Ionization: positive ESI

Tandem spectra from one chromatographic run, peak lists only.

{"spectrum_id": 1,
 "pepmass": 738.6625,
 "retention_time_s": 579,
 "ions": [[86.096,6],[125.000,10],[184.072,100],[184.082,100],[184.096,40],[184.113,22],[184.130,17],[184.158,46],[184.208,4],[185.077,53],[186.078,8],[599.506,6],[720.640,5]]}

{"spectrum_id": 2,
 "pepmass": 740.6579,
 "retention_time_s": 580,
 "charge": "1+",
 "ions": [[184.075,100],[185.077,27],[186.079,6],[599.506,3],[740.659,3]]}

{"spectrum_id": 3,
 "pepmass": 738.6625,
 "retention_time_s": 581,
 "ions": [[86.096,5],[125.000,10],[184.072,100],[184.081,95],[184.096,35],[184.113,20],[184.130,17],[184.159,37],[184.192,6],[184.207,4],[185.078,50],[186.078,8],[599.508,5],[720.642,4],[738.652,31]]}

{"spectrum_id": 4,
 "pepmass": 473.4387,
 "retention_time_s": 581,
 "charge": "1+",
 "ions": [[137.060,100],[138.064,10],[177.056,4],[473.437,6]]}

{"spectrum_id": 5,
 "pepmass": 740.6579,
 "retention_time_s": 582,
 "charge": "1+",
 "ions": [[184.074,100],[185.077,28],[186.079,6],[599.507,4],[740.656,3]]}

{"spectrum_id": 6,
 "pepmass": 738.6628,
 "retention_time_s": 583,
 "ions": [[86.096,5],[125.000,8],[184.072,100],[184.082,85],[184.096,31],[184.112,20],[184.130,16],[184.159,30],[184.192,6],[184.207,5],[185.078,44],[186.078,7],[599.506,4],[720.641,4]]}

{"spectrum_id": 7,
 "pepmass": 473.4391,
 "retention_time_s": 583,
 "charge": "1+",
 "ions": [[137.060,100],[138.064,11],[473.439,5]]}

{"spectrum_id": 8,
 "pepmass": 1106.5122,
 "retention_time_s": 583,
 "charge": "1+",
 "ions": [[255.103,10],[295.135,3],[311.166,26],[312.170,6],[509.200,4],[549.230,4],[565.261,4],[723.262,2],[763.295,24],[764.298,13],[765.300,4],[819.358,19],[820.362,13],[821.364,4],[977.358,3],[978.361,2],[1033.421,4],[1034.425,3],[1045.494,5],[1046.499,3],[1075.750,3],[1106.511,100]]}

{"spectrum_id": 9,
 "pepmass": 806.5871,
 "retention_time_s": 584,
 "ions": [[125.000,3],[184.076,100],[184.113,7],[184.130,6],[185.077,18],[186.079,3],[480.276,6],[792.543,3],[806.575,65]]}

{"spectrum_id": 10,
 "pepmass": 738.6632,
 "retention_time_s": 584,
 "ions": [[125.000,4],[184.076,100],[184.113,8],[184.130,6],[185.077,18]]}

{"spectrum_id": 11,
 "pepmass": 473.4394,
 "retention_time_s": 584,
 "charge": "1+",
 "ions": [[137.060,100],[138.064,9],[473.438,6]]}

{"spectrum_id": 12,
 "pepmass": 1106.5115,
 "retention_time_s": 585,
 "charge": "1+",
 "ions": [[255.103,10],[311.166,26],[312.169,7],[509.200,4],[549.230,4],[565.263,4],[566.269,3],[723.263,3],[763.295,23],[764.298,12],[765.302,4],[819.356,19],[820.360,13],[821.363,4],[895.392,3],[977.356,3],[1033.421,4],[1034.425,3],[1045.495,4],[1046.497,3],[1075.751,7],[1106.511,100]]}

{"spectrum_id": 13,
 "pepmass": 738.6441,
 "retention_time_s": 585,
 "ions": [[125.000,3],[184.075,100],[184.129,6],[185.077,16],[738.651,11]]}

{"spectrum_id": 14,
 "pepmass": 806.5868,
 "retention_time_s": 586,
 "ions": [[184.076,100],[184.113,8],[184.130,6],[185.077,17],[480.276,5]]}

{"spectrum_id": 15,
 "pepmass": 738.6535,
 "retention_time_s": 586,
 "ions": [[184.075,100],[184.129,3],[185.077,12],[738.652,7]]}

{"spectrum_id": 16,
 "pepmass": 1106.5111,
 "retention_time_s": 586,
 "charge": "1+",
 "ions": [[255.103,9],[295.135,3],[311.166,23],[312.169,6],[509.198,4],[549.230,4],[565.263,4],[723.261,3],[763.295,22],[764.298,12],[765.300,4],[819.358,20],[820.362,14],[821.367,4],[977.357,3],[978.368,3],[1033.422,4],[1034.429,3],[1045.495,5],[1046.498,3],[1075.751,7],[1106.511,100]]}

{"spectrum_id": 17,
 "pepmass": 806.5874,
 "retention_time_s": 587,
 "ions": [[184.075,100],[184.129,4],[185.077,14],[480.275,6]]}

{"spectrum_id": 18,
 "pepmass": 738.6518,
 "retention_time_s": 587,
 "ions": [[184.074,100],[185.077,7],[599.508,3],[738.650,3]]}

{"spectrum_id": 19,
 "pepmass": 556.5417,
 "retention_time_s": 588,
 "ions": [[219.212,4],[254.249,11],[254.286,4],[266.286,27],[267.289,5],[284.297,41],[285.300,9],[302.307,5],[326.308,10],[520.512,37],[521.516,16],[522.520,3],[538.524,100],[539.526,62],[540.530,13],[556.534,6]]}

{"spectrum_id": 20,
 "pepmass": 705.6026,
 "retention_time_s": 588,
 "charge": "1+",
 "ions": [[125.000,4],[184.076,100],[184.113,8],[184.130,7],[184.161,5],[185.077,20],[566.554,5],[705.595,12]]}

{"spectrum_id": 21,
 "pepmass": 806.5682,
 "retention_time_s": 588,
 "ions": [[184.075,100],[184.129,3],[185.078,13],[480.275,7],[792.542,3],[806.575,48]]}

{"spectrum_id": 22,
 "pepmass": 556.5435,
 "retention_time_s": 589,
 "ions": [[219.212,4],[237.222,3],[254.249,13],[254.286,5],[266.286,29],[267.289,7],[272.260,3],[282.280,4],[284.297,46],[285.300,10],[300.291,3],[302.307,5],[308.297,3],[326.307,12],[502.501,3],[520.512,41],[521.515,17],[522.518,3],[538.524,100],[538.588,3],[539.526,65],[540.529,15]]}

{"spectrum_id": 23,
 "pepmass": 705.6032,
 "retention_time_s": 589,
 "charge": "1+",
 "ions": [[125.000,4],[184.075,100],[184.112,7],[184.129,6],[185.077,19],[186.079,3],[566.555,5],[705.595,11]]}

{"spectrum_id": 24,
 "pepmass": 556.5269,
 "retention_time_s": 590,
 "ions": [[219.212,4],[237.223,3],[254.249,13],[254.286,4],[266.286,29],[267.289,6],[272.260,3],[282.281,5],[284.297,46],[285.300,10],[300.292,3],[302.307,5],[308.297,4],[326.307,12],[502.501,3],[520.512,41],[521.516,17],[522.519,3],[538.524,100],[539.527,65],[540.529,14],[556.533,7]]}

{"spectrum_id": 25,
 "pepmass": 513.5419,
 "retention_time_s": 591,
 "ions": [[242.250,3],[259.314,15],[270.308,5],[271.315,100],[272.318,32],[289.325,16],[290.328,3]]}

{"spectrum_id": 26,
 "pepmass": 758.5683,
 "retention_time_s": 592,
 "ions": [[125.000,4],[184.076,100],[184.112,10],[184.130,8],[184.159,14],[185.077,22],[186.079,4],[758.575,55]]}

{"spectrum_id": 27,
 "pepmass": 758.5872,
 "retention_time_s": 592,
 "ions": [[86.096,4],[125.000,6],[184.072,100],[184.081,77],[184.112,18],[184.130,14],[184.159,26],[184.192,5],[184.207,4],[185.077,42],[186.078,6]]}

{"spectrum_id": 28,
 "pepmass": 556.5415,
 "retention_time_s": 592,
 "ions": [[254.249,9],[254.286,3],[264.270,4],[266.286,20],[267.289,4],[282.281,6],[284.297,32],[285.300,7],[300.291,4],[302.307,4],[326.307,8],[520.512,30],[521.515,12],[538.524,100],[539.526,52],[540.530,11],[556.534,5]]}

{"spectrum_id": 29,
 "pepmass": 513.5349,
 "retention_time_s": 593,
 "ions": [[242.249,4],[259.314,20],[260.317,4],[270.308,8],[271.315,100],[272.317,43],[273.320,5],[289.325,22],[290.328,5],[513.540,4]]}

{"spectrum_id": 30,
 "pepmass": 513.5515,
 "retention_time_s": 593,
 "ions": [[242.250,4],[259.314,21],[260.318,4],[270.308,9],[271.315,100],[272.318,44],[273.321,4],[289.325,23],[290.328,5]]}

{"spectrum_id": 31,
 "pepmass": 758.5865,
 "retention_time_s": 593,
 "ions": [[86.096,5],[125.000,8],[184.072,89],[184.081,86],[184.096,39],[184.113,23],[184.130,15],[184.159,45],[184.208,3],[185.077,46],[186.079,7],[758.576,100]]}

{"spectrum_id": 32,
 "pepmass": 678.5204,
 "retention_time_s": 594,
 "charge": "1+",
 "ions": [[95.086,5],[109.101,4],[123.117,4],[239.239,4],[268.265,5],[299.260,4],[537.485,61],[537.503,96],[537.556,11],[537.587,8],[537.636,15],[537.666,4],[538.497,100],[538.533,5],[539.498,39],[540.500,5]]}

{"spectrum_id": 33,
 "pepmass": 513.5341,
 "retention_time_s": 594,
 "ions": [[242.249,4],[259.314,22],[260.317,4],[270.307,9],[271.315,100],[272.317,45],[273.321,4],[289.325,24],[290.329,5],[513.540,4]]}

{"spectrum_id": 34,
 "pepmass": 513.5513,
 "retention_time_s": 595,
 "ions": [[242.249,4],[259.314,21],[260.317,4],[270.308,8],[271.315,100],[272.318,45],[273.321,4],[289.324,23],[290.328,5]]}

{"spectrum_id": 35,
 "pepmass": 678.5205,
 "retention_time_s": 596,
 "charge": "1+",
 "ions": [[95.086,5],[109.102,4],[239.239,4],[268.265,5],[299.260,4],[537.485,63],[537.503,95],[537.556,10],[537.586,7],[537.636,13],[537.666,4],[538.496,100],[538.532,5],[539.498,37],[540.500,5]]}

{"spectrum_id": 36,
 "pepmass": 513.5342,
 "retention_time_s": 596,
 "ions": [[242.249,4],[259.314,20],[260.317,4],[270.308,8],[271.315,100],[272.318,43],[273.321,4],[289.325,22],[290.328,4],[513.540,4]]}

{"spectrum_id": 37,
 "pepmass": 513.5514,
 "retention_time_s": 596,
 "ions": [[242.249,3],[259.314,19],[260.317,4],[270.308,8],[271.315,100],[272.318,39],[273.320,4],[289.324,20],[290.328,4]]}

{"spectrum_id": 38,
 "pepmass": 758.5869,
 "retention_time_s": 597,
 "ions": [[125.001,4],[184.076,100],[184.112,10],[184.130,8],[184.159,13],[185.077,22],[186.078,3]]}

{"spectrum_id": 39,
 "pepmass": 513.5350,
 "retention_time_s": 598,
 "ions": [[242.250,3],[259.314,16],[270.307,7],[271.315,100],[272.317,33],[273.322,3],[289.325,18],[290.328,4],[513.539,3]]}

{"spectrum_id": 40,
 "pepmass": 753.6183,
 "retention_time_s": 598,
 "ions": [[184.075,100],[184.129,4],[185.077,14],[753.618,35]]}

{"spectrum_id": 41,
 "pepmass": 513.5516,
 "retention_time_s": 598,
 "ions": [[259.314,14],[260.318,3],[270.308,6],[271.315,100],[272.317,29],[289.325,15],[290.328,4]]}

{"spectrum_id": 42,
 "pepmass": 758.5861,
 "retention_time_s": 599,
 "ions": [[125.000,3],[184.075,100],[184.113,7],[184.129,6],[185.077,17],[582.550,4]]}

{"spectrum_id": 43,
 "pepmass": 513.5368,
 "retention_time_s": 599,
 "ions": [[259.314,12],[270.308,5],[271.314,100],[272.317,26],[289.324,14],[290.328,3]]}

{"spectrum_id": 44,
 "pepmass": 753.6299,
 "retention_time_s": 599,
 "ions": [[86.096,5],[125.000,7],[184.072,100],[184.081,80],[184.096,29],[184.112,18],[184.130,15],[184.159,28],[184.192,5],[184.207,5],[185.077,42],[186.078,7],[753.619,98]]}

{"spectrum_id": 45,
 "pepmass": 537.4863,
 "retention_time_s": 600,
 "ions": [[95.086,6],[109.102,5],[123.118,3],[252.270,23],[253.274,6],[264.270,100],[265.273,30],[266.276,4],[282.281,10],[518.496,5],[520.511,4],[537.492,42]]}

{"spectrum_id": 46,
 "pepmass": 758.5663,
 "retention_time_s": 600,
 "ions": [[184.075,100],[184.129,5],[185.077,14],[582.549,4],[758.574,40]]}

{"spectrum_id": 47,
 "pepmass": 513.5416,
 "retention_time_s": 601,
 "ions": [[259.314,12],[270.307,4],[271.314,100],[272.317,22],[289.324,12],[452.485,5]]}

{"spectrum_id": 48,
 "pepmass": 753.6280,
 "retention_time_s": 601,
 "ions": [[86.096,5],[125.000,8],[184.072,89],[184.081,88],[184.096,42],[184.113,27],[184.130,16],[184.159,49],[184.208,3],[185.077,49],[186.078,8],[753.620,100]]}

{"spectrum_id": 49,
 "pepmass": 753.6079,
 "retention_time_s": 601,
 "ions": [[86.096,6],[125.000,9],[184.072,100],[184.081,99],[184.096,49],[184.112,33],[184.130,19],[184.159,59],[184.225,3],[185.077,57],[186.078,9]]}

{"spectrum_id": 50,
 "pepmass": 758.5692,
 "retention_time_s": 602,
 "ions": [[184.075,100],[185.077,10],[582.551,4],[758.575,24]]}

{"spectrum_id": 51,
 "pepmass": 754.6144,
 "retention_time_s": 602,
 "ions": [[86.096,6],[125.000,9],[184.072,100],[184.081,95],[184.096,39],[184.113,22],[184.130,17],[184.159,44],[184.207,4],[185.077,54],[186.079,10],[754.622,72]]}

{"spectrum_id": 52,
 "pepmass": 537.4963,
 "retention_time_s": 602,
 "ions": [[95.086,6],[132.102,4],[252.270,24],[253.274,7],[264.270,100],[265.273,41],[266.277,5],[282.281,8],[518.496,3],[519.499,4],[520.510,5],[522.529,5],[537.491,30]]}

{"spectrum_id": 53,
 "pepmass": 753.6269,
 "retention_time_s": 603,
 "ions": [[86.096,5],[125.000,9],[184.072,86],[184.081,85],[184.096,42],[184.112,28],[184.130,16],[184.159,50],[184.225,3],[185.077,48],[186.079,8],[753.620,100]]}

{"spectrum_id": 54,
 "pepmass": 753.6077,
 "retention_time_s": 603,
 "ions": [[86.096,6],[125.000,10],[184.072,100],[184.081,99],[184.096,47],[184.113,30],[184.130,18],[184.159,56],[184.208,4],[185.077,56],[186.079,9]]}

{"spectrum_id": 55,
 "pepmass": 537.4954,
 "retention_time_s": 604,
 "ions": [[95.086,3],[109.102,4],[132.102,3],[252.270,26],[253.273,8],[256.265,3],[264.270,100],[265.274,33],[266.282,6],[268.301,6],[282.282,11],[283.287,4],[313.276,5],[518.500,4],[519.497,4],[520.514,8],[521.514,3],[522.528,8],[537.493,27]]}

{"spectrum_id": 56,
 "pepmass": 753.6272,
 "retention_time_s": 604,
 "ions": [[86.096,5],[125.000,7],[184.072,94],[184.081,90],[184.096,36],[184.113,20],[184.130,16],[184.159,41],[184.207,4],[185.077,47],[186.078,7],[753.619,100]]}

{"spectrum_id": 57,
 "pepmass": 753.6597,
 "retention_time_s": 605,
 "ions": [[86.096,5],[125.000,7],[184.072,100],[184.081,94],[184.096,36],[184.113,20],[184.130,16],[184.158,39],[184.192,5],[184.207,4],[185.077,47],[186.078,8]]}

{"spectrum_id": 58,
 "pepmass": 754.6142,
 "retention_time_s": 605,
 "ions": [[125.000,4],[184.076,100],[184.112,10],[184.130,8],[184.159,12],[185.077,28],[186.078,5],[754.621,37]]}

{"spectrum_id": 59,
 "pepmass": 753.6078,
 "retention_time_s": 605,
 "ions": [[86.096,5],[125.000,7],[184.072,96],[184.081,89],[184.096,34],[184.113,19],[184.130,16],[184.159,36],[184.192,5],[184.207,4],[185.077,43],[186.079,7],[753.619,100]]}

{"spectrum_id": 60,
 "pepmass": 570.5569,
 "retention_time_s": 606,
 "ions": [[254.286,3],[266.286,19],[267.289,4],[268.265,9],[284.297,32],[285.300,7],[302.307,4],[326.308,8],[534.528,32],[535.531,13],[536.535,3],[552.540,100],[553.542,58],[554.545,12],[570.555,11]]}

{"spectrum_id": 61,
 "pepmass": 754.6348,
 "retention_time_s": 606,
 "ions": [[125.000,3],[184.076,100],[184.113,7],[184.130,6],[185.077,21],[186.079,4]]}

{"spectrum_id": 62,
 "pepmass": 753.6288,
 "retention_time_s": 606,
 "ions": [[125.000,4],[184.076,100],[184.113,9],[184.130,7],[184.160,8],[185.077,20],[186.079,3],[753.618,53]]}

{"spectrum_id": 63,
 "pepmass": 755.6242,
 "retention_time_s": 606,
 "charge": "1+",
 "ions": [[184.074,100],[185.077,21],[186.079,4],[755.625,9]]}
